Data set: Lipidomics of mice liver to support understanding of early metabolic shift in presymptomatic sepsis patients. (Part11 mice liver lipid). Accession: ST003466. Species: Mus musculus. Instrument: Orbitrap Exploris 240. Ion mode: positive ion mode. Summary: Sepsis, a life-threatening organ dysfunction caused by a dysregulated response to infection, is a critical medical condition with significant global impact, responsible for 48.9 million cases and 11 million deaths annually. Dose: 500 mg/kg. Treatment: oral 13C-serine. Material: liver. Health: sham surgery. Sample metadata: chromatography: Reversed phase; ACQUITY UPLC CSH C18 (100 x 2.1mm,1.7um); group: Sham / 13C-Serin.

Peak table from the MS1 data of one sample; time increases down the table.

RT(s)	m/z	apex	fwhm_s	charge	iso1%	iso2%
515	822.601	3.9e5	13	1	58	21
519	768.590	2.0e6	12	1	51	13
519	635.465	2.5e5	8	1	48	26
520	954.154	1.7e6	9	1	90	78
520	982.185	9.3e5	9	1	90	80
520	996.201	3.7e5	9	1	92	89
520	630.510	3.1e5	8	1	44	18
520	1010.216	6.7e5	9	1	93	82
520	1075.288	2.2e5	10	1	95	58
521	766.538	2.4e6	14	1	52	21
521	875.182	2.9e5	8	-	-	-
521	728.266	2.2e5	14	1	58	-
521	788.520	2.2e5	14	1	64	-
522	700.235	1.6e6	14	1	69	51
522	835.604	6.6e5	11	-	-	-
522	910.218	4.1e5	11	1	89	74
522	876.183	2.7e5	8	1	89	51
522	750.544	2.1e5	11	1	58	-
522	754.539	2.0e5	10	1	60	-
523	1074.287	2.0e5	10	-	-	-
524	288.922	2.9e5	46	-	-	-
529	794.567	2.0e5	11	1	50	-
529	760.199	2.0e5	9	-	-	-
530	795.610	1.2e6	14	1	27	-
532	794.606	2.2e6	14	-	-	-
532	712.499	2.1e5	9	-	-	-
533	282.905	3.2e5	89	-	-	-
534	706.541	5.3e5	9	1	49	-
534	727.471	3.1e5	9	1	53	-
535	674.573	1.3e6	9	-	-	-
535	688.587	4.2e5	7	1	53	16
536	1108.168	8.7e5	12	1	52	22
536	711.496	3.8e5	9	-	-	-
536	659.538	1.9e5	8	-	-	-
536	1160.232	7.7e5	10	1	102	104
536	1132.201	6.1e5	10	1	99	87
536	615.498	3.3e5	10	1	62	-
536	747.512	2.1e5	10	-	-	-
537	1104.170	1.9e6	12	1	110	-
537	656.525	1.1e6	18	1	52	17
537	675.576	6.9e5	9	1	25	-
537	698.572	2.4e5	9	1	66	-
537	1146.215	2.0e5	8	1	110	-
538	677.455	9.7e5	8	1	52	16
538	661.481	1.2e6	8	1	48	11
538	684.556	5.7e5	10	1	56	15
538	746.509	4.2e5	8	-	-	-
539	821.625	2.5e5	7	-	-	-
540	969.297	3.5e5	10	-	-	-
540	820.622	2.9e5	10	-	-	-
540	976.526	2.5e5	10	1	75	-
540	832.583	2.4e5	8	1	63	-
541	798.600	7.0e5	16	1	50	-
541	983.312	5.2e5	8	-	-	-
541	892.653	3.8e5	7	-	-	-
541	985.309	3.1e5	8	-	-	-
541	987.543	3.0e5	12	1	50	-
541	909.229	2.8e5	9	-	-	-
541	501.757	2.5e5	5	2	41	-
541	1054.528	2.2e5	10	-	-	-
542	715.250	6.0e5	8	-	-	-
542	436.778	4.5e5	10	2	78	-
542	1072.233	3.2e5	11	-	-	-
542	853.574	3.0e5	8	2	161	-
542	809.586	2.3e5	5	-	-	-
542	731.606	2.6e6	9	1	48	22
542	872.556	2.2e6	8	1	65	22
542	927.250	1.5e6	8	1	91	44
542	744.590	1.5e6	10	1	48	13
542	891.211	1.3e6	9	-	-	-
542	892.213	1.2e6	8	1	78	59
542	918.554	9.5e5	9	1	61	33
542	990.562	5.8e5	8	1	52	35
542	910.221	5.3e5	10	1	66	-
542	716.249	4.9e5	8	-	-	-
542	1018.556	3.8e5	8	1	98	-
542	1074.231	3.2e5	12	-	-	-
542	854.577	3.1e5	7	-	-	-
542	941.558	2.8e5	10	1	84	-
542	886.341	2.7e5	8	1	82	71
542	993.570	2.7e5	5	1	57	-
542	802.163	2.4e5	8	-	-	-
542	932.205	2.2e5	8	1	80	-
542	845.590	2.1e5	8	2	100	-
543	202.078	2.1e6	11	1	12	-
543	954.280	1.1e6	9	1	90	88
543	982.311	5.6e5	11	-	-	-
543	986.541	4.9e5	9	-	-	-
543	203.086	4.6e5	10	-	-	-
543	984.310	4.6e5	9	-	-	-
543	857.083	4.5e5	6	-	-	-
543	968.295	3.9e5	8	-	-	-
543	893.658	3.6e5	5	-	-	-
543	914.542	3.4e5	8	1	62	-
543	970.294	2.8e5	9	1	53	-
543	954.549	2.8e5	9	1	61	-
543	793.557	2.6e5	11	1	45	-
543	208.654	2.5e5	9	-	-	-
544	714.250	7.8e5	8	-	-	-
544	924.571	7.1e5	9	1	55	-
544	801.161	2.7e5	7	-	-	-
544	875.563	2.7e5	7	-	-	-
544	887.568	2.3e5	6	1	56	-
544	1073.234	3.0e5	12	-	-	-
544	912.218	2.9e5	8	-	-	-
544	921.563	2.0e5	10	1	85	-
544	717.248	1.9e5	9	-	-	-
545	1044.203	1.3e6	13	1	98	85
545	792.554	5.2e5	8	-	-	-
545	1101.265	3.6e5	15	-	-	-
545	776.520	2.4e5	10	-	-	-
545	931.202	2.1e5	9	-	-	-
545	737.513	2.0e5	7	1	58	-
545	750.543	1.7e6	13	1	45	14
545	1047.202	7.7e5	14	1	60	33
546	732.555	2.6e5	10	1	59	-
547	756.550	1.5e6	11	1	45	-
547	860.616	1.4e6	11	-	-	-
547	772.527	3.9e5	10	1	40	-
547	1100.268	3.0e5	11	-	-	-
547	1102.264	2.8e5	14	1	66	-
547	1075.229	1.9e5	12	1	61	-
547	862.621	3.4e5	11	-	-	-
547	818.523	2.4e5	10	1	40	-
548	768.553	8.6e5	11	1	51	-
549	861.619	8.9e5	11	-	-	-
550	840.574	2.3e5	9	1	51	-
551	473.399	2.3e5	9	1	38	-
551	490.426	4.9e5	9	1	40	-
552	653.454	2.5e6	10	1	43	15
552	660.557	2.2e6	9	1	45	13
552	688.587	2.0e5	9	1	49	-
553	674.572	7.1e5	10	1	49	-
553	546.488	4.4e5	9	1	34	-
553	594.244	6.0e5	9	1	49	33
553	518.457	4.5e5	8	1	45	12
553	922.217	2.0e5	7	1	93	74
554	950.248	2.0e5	8	1	86	70
555	770.605	2.6e5	16	-	-	-
559	1194.817	3.5e5	9	1	72	31
559	1215.747	2.7e5	9	1	92	43
561	792.554	5.4e5	11	1	57	22
562	760.238	6.9e5	12	1	69	54
562	837.218	3.2e5	9	-	-	-
563	726.543	2.5e5	10	-	-	-
563	776.559	2.2e5	8	-	-	-
564	834.219	1.1e6	9	1	84	71
564	763.235	2.7e5	9	-	-	-
565	724.588	1.4e6	10	1	58	17
565	709.554	2.5e5	7	-	-	-
565	1161.235	3.1e5	10	-	-	-
565	606.510	3.0e5	12	-	-	-
565	700.527	2.9e5	10	-	-	-
565	1133.201	2.6e5	3	1	97	67
565	556.442	2.2e5	16	-	-	-
565	496.421	2.0e5	20	-	-	-
565	1132.200	1.9e5	8	-	-	-
566	844.537	1.6e6	11	1	55	-
566	760.514	1.2e6	10	-	-	-
566	916.548	7.6e5	8	1	56	-
566	1107.169	7.0e5	9	1	63	29
566	913.528	4.5e5	12	-	-	-
566	1185.855	4.2e5	7	2	86	-
566	742.539	3.8e5	6	1	63	-
566	851.252	3.8e5	19	-	-	-
566	701.528	2.2e5	8	-	-	-
566	627.437	2.2e5	11	-	-	-
566	283.175	2.0e5	10	-	-	-
567	944.540	6.0e5	10	1	66	-
567	731.542	5.1e5	9	1	58	-
567	818.639	5.0e5	8	-	-	-
567	881.537	4.9e5	7	-	-	-
567	772.581	4.3e5	10	-	-	-
567	690.505	3.5e5	8	-	-	-
567	611.464	2.9e5	11	-	-	-
567	464.749	2.9e5	13	-	-	-
567	839.211	2.7e5	10	-	-	-
567	1160.233	2.5e5	12	-	-	-
567	708.556	2.0e5	8	-	-	-
567	779.559	9.0e5	7	2	77	-
567	1447.073	7.3e5	6	1	96	79
567	399.770	5.5e5	10	2	53	-
567	834.510	4.7e5	10	-	-	-
567	1159.849	3.0e5	7	2	76	-
567	902.514	2.9e5	12	-	-	-
567	919.555	2.8e5	13	-	-	-
567	228.105	2.3e5	97	-	-	-
567	716.524	2.3e5	4	-	-	-
567	809.588	2.2e5	5	-	-	-
567	986.234	2.0e5	6	-	-	-
568	850.556	1.3e6	8	1	48	-
568	1104.171	1.2e6	10	1	86	92
568	783.067	8.6e5	7	1	20	-
568	867.542	5.1e5	8	1	41	-
568	880.534	4.8e5	10	-	-	-
568	980.515	4.4e5	5	-	-	-
568	704.514	3.2e5	3	-	-	-
568	738.604	3.2e5	11	-	-	-
568	222.113	3.1e5	22	-	-	-
568	825.274	3.0e5	10	-	-	-
